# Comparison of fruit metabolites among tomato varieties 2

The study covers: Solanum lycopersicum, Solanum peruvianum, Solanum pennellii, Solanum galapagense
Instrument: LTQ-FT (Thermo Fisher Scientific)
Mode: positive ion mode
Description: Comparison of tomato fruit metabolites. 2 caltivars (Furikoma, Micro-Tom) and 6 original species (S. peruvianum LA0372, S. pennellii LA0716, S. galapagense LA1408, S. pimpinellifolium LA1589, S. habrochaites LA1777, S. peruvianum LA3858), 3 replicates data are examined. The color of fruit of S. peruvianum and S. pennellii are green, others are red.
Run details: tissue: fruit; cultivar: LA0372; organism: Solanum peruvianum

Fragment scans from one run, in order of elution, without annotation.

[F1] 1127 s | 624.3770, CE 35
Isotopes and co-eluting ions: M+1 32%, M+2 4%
**intense** 606.341
**faint** 435.355

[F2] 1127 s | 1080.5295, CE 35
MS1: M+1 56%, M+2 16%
**intense** 1062.459; 444.318
**moderate** 930.424; 606.454
**faint** 948.359; 918.449; 900.459; 786.413; 768.196; 738.464; 624.227; 588.321; 462.352; 426.413

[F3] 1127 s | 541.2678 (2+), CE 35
**intense** 736.589
**moderate** 491.378
**faint** 808.359; 737.394; 680.051; 626.301; 582.776; 529.567; 525.833; 509.707; 497.772; 482.499; 456.317; 453.939

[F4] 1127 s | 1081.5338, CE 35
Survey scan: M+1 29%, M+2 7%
**intense** 1063.406
**moderate** 1062.693; 931.405; 607.387; 606.405; 445.418; 444.349
**faint** 949.477; 930.372; 901.339; 769.397; 625.314; 463.377; 462.319

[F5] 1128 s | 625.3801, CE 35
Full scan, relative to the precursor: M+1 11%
**intense** 607.357

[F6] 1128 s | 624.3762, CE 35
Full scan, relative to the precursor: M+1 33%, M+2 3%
**intense** 606.368

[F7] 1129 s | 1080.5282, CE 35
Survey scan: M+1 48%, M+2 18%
**intense** 1062.454; 444.438
**moderate** 930.420; 606.376; 462.246
**faint** 948.319; 918.216; 900.435; 786.499; 768.413; 738.481; 624.419; 588.390; 426.273

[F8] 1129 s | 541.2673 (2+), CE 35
**intense** 736.544
**moderate** 509.752; 491.461
**faint** 737.492; 680.032; 626.408; 582.825; 529.203; 525.814; 497.944; 482.131; 456.178

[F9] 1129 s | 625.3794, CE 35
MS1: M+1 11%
**intense** 607.366
**faint** 413.299

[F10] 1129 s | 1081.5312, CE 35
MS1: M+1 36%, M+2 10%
**intense** 1063.366
**moderate** 931.539; 607.362; 606.359; 445.375; 444.437
**faint** 949.340; 930.646; 901.317; 769.488; 625.360; 624.383; 463.372; 462.250

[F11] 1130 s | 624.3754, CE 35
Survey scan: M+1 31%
**intense** 606.333

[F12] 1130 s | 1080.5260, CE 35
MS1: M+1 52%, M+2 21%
**intense** 1062.495; 444.327
**moderate** 948.302; 930.508; 606.339
**faint** 918.376; 900.374; 786.355; 768.462; 738.231; 624.358; 588.404; 462.444; 426.426

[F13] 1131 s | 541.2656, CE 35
**intense** 509.720; 491.421
**moderate** 525.730; 497.731; 482.123
**faint** 529.226; 523.390; 522.607; 514.137; 498.466; 489.207; 475.336; 456.270; 404.819

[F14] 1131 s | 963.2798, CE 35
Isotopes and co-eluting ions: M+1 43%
**intense** 801.114; 331.119
**moderate** 493.020
**faint** 639.027; 475.239; 317.124; 315.138; 313.213; 299.056; 287.267

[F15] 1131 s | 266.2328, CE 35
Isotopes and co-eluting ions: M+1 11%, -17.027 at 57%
**intense** 258.047; 237.952
**moderate** 248.176; 222.161; 202.112
**faint** 249.146; 239.114; 223.165; 207.909; 203.054; 195.096; 174.038; 167.140; 166.158

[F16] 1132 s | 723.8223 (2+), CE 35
**intense** 705.171
**moderate** 903.811; 852.836; 705.920; 701.836; 691.260; 661.394; 617.493; 604.868; 554.260; 547.438; 455.278; 411.456; 381.328

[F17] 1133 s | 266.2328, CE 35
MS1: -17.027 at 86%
**intense** 257.914; 238.022; 202.057
**moderate** 248.120; 222.152
**faint** 253.960; 251.093; 248.916; 239.070; 234.831; 223.157; 195.162; 174.083; 167.188

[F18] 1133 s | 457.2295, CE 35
**intense** 439.222; 295.013
**moderate** 440.347; 429.279; 412.371; 393.061; 320.337; 316.189; 315.352; 309.048
**faint** 442.047; 422.222; 413.217; 411.241

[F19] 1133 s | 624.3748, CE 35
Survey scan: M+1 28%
**intense** 606.324
**faint** 607.229; 413.318; 177.133

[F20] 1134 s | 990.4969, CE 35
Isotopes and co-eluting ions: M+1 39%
**intense** 930.376
**moderate** 972.338; 828.397; 810.385; 768.363; 750.415; 666.274; 606.350
**faint** 912.441; 648.356; 588.331; 519.125; 507.206; 435.136

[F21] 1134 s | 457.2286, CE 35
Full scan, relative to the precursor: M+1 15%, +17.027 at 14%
**intense** 440.278; 439.087; 316.082; 315.191
**moderate** 448.239; 428.854; 421.252; 412.210; 376.193; 366.032; 324.782; 320.316; 295.222; 277.322

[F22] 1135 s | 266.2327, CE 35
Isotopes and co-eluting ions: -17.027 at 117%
**intense** 257.817; 238.076
**moderate** 222.109; 201.983
**faint** 251.183; 249.188; 248.072; 238.953; 223.073; 207.139; 195.150; 174.149; 167.021; 166.112

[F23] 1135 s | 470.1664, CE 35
**intense** 306.030; 287.943
**moderate** 452.117; 270.089; 144.098
**faint** 452.995; 434.371; 308.197; 307.173; 290.157; 278.051; 277.084; 271.977; 162.131

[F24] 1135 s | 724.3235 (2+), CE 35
**intense** 893.029; 840.885; 706.133; 688.379
**moderate** 1106.905; 1052.427; 928.827; 707.464; 595.122; 565.911; 559.461; 400.387; 374.405; 285.403

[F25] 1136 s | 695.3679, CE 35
**intense** 531.432; 474.350; 293.203; 222.180
**moderate** 678.393; 677.448; 513.324; 457.304
**faint** 679.374; 500.235; 236.245

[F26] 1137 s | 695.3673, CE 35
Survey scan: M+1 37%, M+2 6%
**intense** 531.352; 474.282; 293.187; 222.152
**moderate** 678.412; 677.458; 513.281; 457.221
**faint** 679.409; 532.420; 475.126; 294.300; 236.167; 223.261

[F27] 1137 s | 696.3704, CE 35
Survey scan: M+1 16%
**intense** 679.372; 532.328; 294.283; 293.232; 222.139
**moderate** 678.481; 531.315; 514.353; 475.387; 474.362; 458.306; 457.282; 223.207
**faint** 513.369

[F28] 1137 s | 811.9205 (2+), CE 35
**intense** 737.192
**moderate** 1166.631; 1165.501; 794.041; 789.015; 737.898; 723.654; 680.965; 680.133; 666.830
**faint** 1223.466; 1067.598; 722.921; 666.152

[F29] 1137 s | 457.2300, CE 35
**intense** 439.274; 411.158; 316.050
**moderate** 445.271; 441.917; 440.087; 429.119; 420.730; 413.208; 412.040; 388.372; 365.243; 326.095; 295.166

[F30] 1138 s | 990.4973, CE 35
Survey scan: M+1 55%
**intense** 930.344
**moderate** 972.509; 828.289; 810.283; 768.409; 750.395; 606.395
**faint** 912.422; 721.421; 666.369; 588.270; 519.259; 507.283; 435.312

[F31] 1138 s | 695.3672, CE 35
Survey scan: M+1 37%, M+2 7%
**intense** 474.259; 293.231; 222.110
**moderate** 678.350; 677.272; 531.380; 513.367; 457.203
**faint** 679.377; 532.432; 403.287; 294.340; 236.127; 221.106

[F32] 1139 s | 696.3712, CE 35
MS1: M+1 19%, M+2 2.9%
**intense** 679.356; 532.313; 475.372; 294.220; 293.225; 222.136
**moderate** 678.382; 531.523; 514.453; 474.305; 458.320; 457.206; 223.206
**faint** 513.355

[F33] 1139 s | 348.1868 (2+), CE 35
**intense** 531.347; 266.285; 123.061
**moderate** 532.494; 257.587; 222.169; 165.123
**faint** 475.404; 474.303; 310.271; 293.139; 258.276; 223.314; 124.163

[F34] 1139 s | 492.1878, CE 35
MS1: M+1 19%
**intense** 474.104
**moderate** 330.146; 312.207; 177.129
**faint** 482.989; 464.212; 455.959; 448.230; 418.319; 412.191; 411.173; 376.901; 337.243; 321.237

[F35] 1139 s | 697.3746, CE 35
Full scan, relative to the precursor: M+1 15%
**intense** 680.418; 533.416; 476.366; 294.219; 293.212; 223.134; 222.119
**moderate** 679.454; 532.341; 475.323; 459.363; 458.334; 295.229; 224.249

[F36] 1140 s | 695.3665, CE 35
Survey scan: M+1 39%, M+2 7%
**intense** 293.222; 222.194
**moderate** 678.329; 677.319; 531.371; 513.393; 474.320; 457.351
**faint** 679.295; 532.311; 310.290; 294.342; 236.261; 221.264

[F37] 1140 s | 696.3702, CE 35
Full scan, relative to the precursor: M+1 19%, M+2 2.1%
**intense** 679.390; 532.356; 475.368; 294.241; 293.232; 222.122
**moderate** 678.384; 531.394; 514.326; 474.306; 458.317; 457.306; 223.127
**faint** 513.283

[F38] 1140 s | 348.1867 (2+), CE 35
**intense** 531.329; 266.266
**moderate** 532.336; 257.570; 222.201; 165.121; 123.038
**faint** 474.241; 339.946; 310.341; 293.242; 258.305; 223.140; 124.014

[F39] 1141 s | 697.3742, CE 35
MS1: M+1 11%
**intense** 680.379; 533.344; 476.233; 294.312; 293.256; 223.157; 222.123
**moderate** 679.524; 532.440; 475.251; 459.354; 458.265; 295.232; 224.259

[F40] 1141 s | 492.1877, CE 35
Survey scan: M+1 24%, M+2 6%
**intense** 474.196; 330.082; 177.156
**moderate** 312.124
**faint** 477.747; 475.117; 469.976; 461.139; 456.261; 439.008; 432.320; 372.166; 367.088; 294.324

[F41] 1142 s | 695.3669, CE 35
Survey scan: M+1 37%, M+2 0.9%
**intense** 293.224; 222.163
**moderate** 678.406; 677.565; 531.281; 513.388; 474.354; 457.217
**faint** 679.273; 514.319; 310.145; 294.148; 236.225; 223.213

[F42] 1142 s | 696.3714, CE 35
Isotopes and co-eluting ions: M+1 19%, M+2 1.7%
**intense** 679.366; 532.377; 475.302; 294.305; 293.240; 222.155
**moderate** 678.481; 531.346; 514.484; 474.283; 458.293; 457.265; 223.207
**faint** 513.420

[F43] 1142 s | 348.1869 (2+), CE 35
**intense** 531.353; 266.281
**moderate** 532.369; 257.922; 222.087; 165.113; 123.106
**faint** 475.388; 474.257; 339.903; 310.313; 293.265; 257.199; 137.182

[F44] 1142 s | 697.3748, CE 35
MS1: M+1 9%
**intense** 680.406; 533.310; 476.292; 294.229; 293.218; 223.139; 222.149
**moderate** 679.320; 532.358; 475.309; 459.340; 458.267; 295.313; 224.146

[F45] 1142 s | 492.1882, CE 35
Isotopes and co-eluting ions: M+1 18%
**intense** 474.183; 330.219
**moderate** 312.133; 177.107
**faint** 483.370; 475.112; 470.350; 456.239; 438.710; 438.029; 427.298; 372.301; 256.149; 145.092

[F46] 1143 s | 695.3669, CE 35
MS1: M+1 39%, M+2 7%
**intense** 293.216; 222.164
**moderate** 678.372; 677.410; 531.315; 513.402; 474.328; 457.246
**faint** 679.471; 514.331; 403.303; 310.267; 239.241; 236.173

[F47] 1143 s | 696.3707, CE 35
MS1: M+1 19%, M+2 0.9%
**intense** 679.387; 532.310; 475.365; 294.254; 293.246; 222.225
**moderate** 678.479; 531.383; 514.401; 474.332; 458.198; 457.203; 223.178
**faint** 513.661

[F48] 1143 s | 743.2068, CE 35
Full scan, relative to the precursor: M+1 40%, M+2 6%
**intense** 303.140
**moderate** 610.924; 465.057
**faint** 724.484; 662.657; 656.074; 607.140; 597.148; 581.245; 476.999; 448.961; 435.128; 345.140; 229.099

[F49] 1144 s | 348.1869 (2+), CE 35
**intense** 531.313; 266.231
**moderate** 532.376; 257.582; 222.179; 165.127; 123.136
**faint** 475.500; 474.296; 339.748; 310.293; 293.183; 258.303; 124.154

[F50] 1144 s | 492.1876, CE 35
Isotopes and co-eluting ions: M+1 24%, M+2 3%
**intense** 474.215; 330.104
**moderate** 456.395; 312.178; 177.138
**faint** 460.155; 455.711; 438.297; 432.341; 420.395; 313.240; 294.216; 256.169; 145.141

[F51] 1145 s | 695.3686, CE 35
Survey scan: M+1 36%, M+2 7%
**intense** 474.261; 293.255; 222.151
**moderate** 678.383; 677.287; 531.286; 513.421; 457.155; 221.220
**faint** 679.392; 532.331; 310.112; 294.325; 236.197

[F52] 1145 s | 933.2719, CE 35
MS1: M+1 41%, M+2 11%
**intense** 771.055; 317.090
**moderate** 479.112
**faint** 302.122; 274.182

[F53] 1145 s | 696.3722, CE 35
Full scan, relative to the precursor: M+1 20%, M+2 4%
**intense** 679.454; 532.452; 475.342; 294.321; 293.242; 222.161
**moderate** 678.406; 531.438; 514.351; 474.278; 458.282; 457.233; 223.212
**faint** 513.325

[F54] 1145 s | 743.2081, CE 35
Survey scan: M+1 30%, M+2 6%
**intense** 303.177
**moderate** 724.487; 610.807; 596.957; 465.045
**faint** 725.585; 693.859; 661.747; 607.303; 581.474; 580.687; 563.567; 448.943; 345.244

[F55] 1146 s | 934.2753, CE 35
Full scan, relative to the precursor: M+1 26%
**intense** 772.042; 317.072
**moderate** 771.122; 480.121; 479.039; 318.108
**faint** 303.133; 302.071

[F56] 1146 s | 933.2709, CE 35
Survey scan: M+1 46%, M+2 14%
**intense** 771.046; 317.101
**moderate** 479.126
**faint** 302.145; 274.169

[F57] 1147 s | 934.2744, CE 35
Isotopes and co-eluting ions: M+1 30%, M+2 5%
**intense** 772.122; 317.160
**moderate** 771.322; 480.081; 479.065; 318.237
**faint** 303.234; 302.107

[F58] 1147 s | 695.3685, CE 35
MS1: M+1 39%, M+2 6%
**intense** 531.277; 293.290; 222.219
**moderate** 678.411; 677.443; 513.235; 474.382; 457.244; 221.263
**faint** 679.568; 514.342; 475.417; 236.144; 223.143

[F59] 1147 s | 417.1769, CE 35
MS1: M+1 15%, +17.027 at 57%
**intense** 399.258
**moderate** 408.139; 398.260; 381.050; 360.122; 353.309; 328.867; 317.288; 283.884; 255.093; 217.203; 216.229; 158.978; 149.100

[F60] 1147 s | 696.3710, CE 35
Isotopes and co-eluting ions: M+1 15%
**intense** 679.362; 532.364; 475.285; 294.185; 293.227; 222.107
**moderate** 678.305; 531.462; 514.379; 474.307; 458.255; 457.246; 223.165
**faint** 513.252

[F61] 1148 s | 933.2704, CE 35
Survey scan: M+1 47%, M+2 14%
**intense** 771.055; 317.084
**moderate** 479.131
**faint** 302.038; 274.220

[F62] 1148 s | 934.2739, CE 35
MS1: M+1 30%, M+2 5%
**intense** 772.071; 317.160
**moderate** 771.208; 480.026; 479.001; 318.130
**faint** 461.163; 303.149; 302.187; 274.194

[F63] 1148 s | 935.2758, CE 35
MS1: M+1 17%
**intense** 773.112; 317.141
**moderate** 772.273; 771.163; 481.157; 480.072; 479.052; 319.201; 318.184
**faint** 304.057; 303.202; 302.108; 274.185

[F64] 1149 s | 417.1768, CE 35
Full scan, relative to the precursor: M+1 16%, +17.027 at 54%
**intense** 398.144; 216.273
**moderate** 400.274; 399.180; 392.410; 380.428; 371.206; 344.998; 329.054; 286.045; 278.111; 241.044; 219.150; 215.029

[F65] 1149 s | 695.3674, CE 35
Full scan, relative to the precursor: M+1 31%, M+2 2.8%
**intense** 531.325; 474.245; 293.196; 222.259
**moderate** 678.354; 677.452; 513.241; 457.332
**faint** 679.410; 532.230; 475.223; 293.889; 236.251; 221.274

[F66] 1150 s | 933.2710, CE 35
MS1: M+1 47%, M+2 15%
**intense** 771.064; 317.078
**moderate** 479.044
**faint** 302.089; 274.074

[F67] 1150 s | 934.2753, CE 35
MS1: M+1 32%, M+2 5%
**intense** 772.133; 317.047
**moderate** 771.321; 480.047; 479.052; 318.182
**faint** 303.118; 302.151; 274.257

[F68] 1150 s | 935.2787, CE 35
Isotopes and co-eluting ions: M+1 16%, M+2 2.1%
**intense** 773.190; 317.120
**moderate** 772.259; 771.172; 480.135; 478.991; 319.115; 318.124
**faint** 481.221; 304.054; 303.173; 302.125; 274.177

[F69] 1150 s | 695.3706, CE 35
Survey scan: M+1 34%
**intense** 293.213; 222.222
**moderate** 678.374; 677.387; 531.327; 513.274; 474.279; 457.245
**faint** 679.254; 532.195; 514.383; 475.381; 236.239; 223.230

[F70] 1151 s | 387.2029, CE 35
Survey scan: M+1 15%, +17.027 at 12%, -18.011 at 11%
**intense** 369.143; 225.287; 207.030
**moderate** 377.924; 370.267; 366.868; 342.276; 341.244; 325.231; 299.195; 297.121; 165.003
**faint** 367.709; 161.179

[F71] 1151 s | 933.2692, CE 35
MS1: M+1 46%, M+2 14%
**intense** 771.035; 317.187
**moderate** 479.027
**faint** 461.256; 302.165; 274.222

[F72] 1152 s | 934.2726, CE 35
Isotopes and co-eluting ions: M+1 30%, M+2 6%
**intense** 772.082; 317.131
**moderate** 771.247; 480.063; 479.047; 318.160
**faint** 303.222; 302.097; 275.078; 274.135

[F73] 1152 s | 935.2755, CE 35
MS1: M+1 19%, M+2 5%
**intense** 773.133; 317.058
**moderate** 772.246; 771.124; 481.176; 480.095; 479.019; 319.123; 318.078
**faint** 916.563; 304.040; 303.095; 302.093; 274.219

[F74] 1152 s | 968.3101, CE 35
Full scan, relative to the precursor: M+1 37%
**intense** 950.406; 914.966; 887.162; 886.370; 875.690; 807.263; 715.065
**moderate** 932.096; 911.645; 847.270; 806.323; 794.847; 754.547; 690.260

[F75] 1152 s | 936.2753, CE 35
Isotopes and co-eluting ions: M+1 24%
**intense** 774.062; 318.167; 317.126
**moderate** 773.175; 772.160; 481.014; 320.221; 319.124
**faint** 917.468; 771.383; 482.108; 480.077; 479.047; 302.227

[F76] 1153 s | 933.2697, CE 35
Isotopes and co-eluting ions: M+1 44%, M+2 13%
**intense** 771.056; 317.116
**moderate** 479.139
**faint** 302.127; 274.136

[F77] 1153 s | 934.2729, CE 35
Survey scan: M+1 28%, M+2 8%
**intense** 772.158; 317.127
**moderate** 771.181; 480.042; 479.002; 318.215
**faint** 916.424; 303.196; 302.203

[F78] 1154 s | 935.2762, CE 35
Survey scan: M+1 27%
**intense** 773.121; 317.094
**moderate** 772.280; 771.065; 480.067; 478.970; 319.052; 318.094
**faint** 916.393; 481.070; 304.091; 303.085; 302.041; 274.168

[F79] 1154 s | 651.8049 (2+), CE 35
**intense** 828.395; 634.186; 633.066
**moderate** 821.401; 817.045; 804.435; 791.016; 620.446; 619.272; 615.375; 591.708; 590.942; 549.418; 489.033

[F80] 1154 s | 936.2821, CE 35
**intense** 774.110
**moderate** 773.232; 772.173; 481.030; 480.030; 320.141; 319.158; 318.150; 317.148
**faint** 917.468; 771.062; 482.058; 479.077; 302.113

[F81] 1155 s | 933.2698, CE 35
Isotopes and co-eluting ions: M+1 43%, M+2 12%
**intense** 771.055; 317.089
**moderate** 479.011
**faint** 461.184; 302.173

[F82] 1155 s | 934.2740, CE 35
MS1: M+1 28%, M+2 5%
**intense** 772.093; 317.102
**moderate** 771.194; 480.124; 318.132
**faint** 916.201; 479.045; 303.134; 302.089

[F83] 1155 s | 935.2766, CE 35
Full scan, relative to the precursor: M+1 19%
**intense** 773.114; 772.231; 317.103
**moderate** 771.062; 481.140; 480.109; 478.976; 319.123; 318.145
**faint** 917.500; 916.458; 304.196; 303.144; 302.105

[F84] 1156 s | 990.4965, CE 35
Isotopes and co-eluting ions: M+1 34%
**intense** 930.314; 828.331; 768.378
**faint** 972.405; 912.392; 894.507; 810.365; 750.424; 666.201; 606.377; 605.731; 519.281; 507.231; 435.213

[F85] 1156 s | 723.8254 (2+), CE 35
**intense** 705.165; 679.366; 443.184
**moderate** 698.524; 688.581; 651.587; 634.307; 575.434; 563.532; 561.236; 545.961; 544.327; 532.183; 531.212

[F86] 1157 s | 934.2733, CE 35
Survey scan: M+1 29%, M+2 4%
**intense** 772.116; 317.085
**moderate** 771.087; 480.080; 479.047; 318.133
**faint** 303.140; 302.109; 274.110

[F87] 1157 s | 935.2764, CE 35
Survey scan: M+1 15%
**intense** 773.073; 317.116
**moderate** 772.213; 480.083; 319.168; 318.083
**faint** 771.051; 481.064; 479.010; 304.231; 303.126; 302.149; 275.111; 274.116

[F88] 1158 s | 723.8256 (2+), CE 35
**intense** 708.224; 705.581; 687.215; 679.180; 656.912; 561.208; 544.731; 543.482
**moderate** 997.334; 680.867; 643.048; 626.119; 463.654; 305.924

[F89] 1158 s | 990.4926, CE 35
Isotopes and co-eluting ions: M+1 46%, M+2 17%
**intense** 930.382; 828.305; 768.387
**moderate** 972.342; 810.317; 750.390
**faint** 929.761; 912.322; 894.339; 721.487; 666.291; 606.242; 519.243; 507.169

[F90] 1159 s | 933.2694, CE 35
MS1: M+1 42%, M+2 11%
**intense** 771.088; 317.166
**moderate** 479.110
**faint** 302.073

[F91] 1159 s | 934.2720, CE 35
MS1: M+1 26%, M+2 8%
**intense** 772.109; 317.116
**moderate** 771.139; 480.082; 479.061; 318.227
**faint** 303.086; 302.045; 274.054
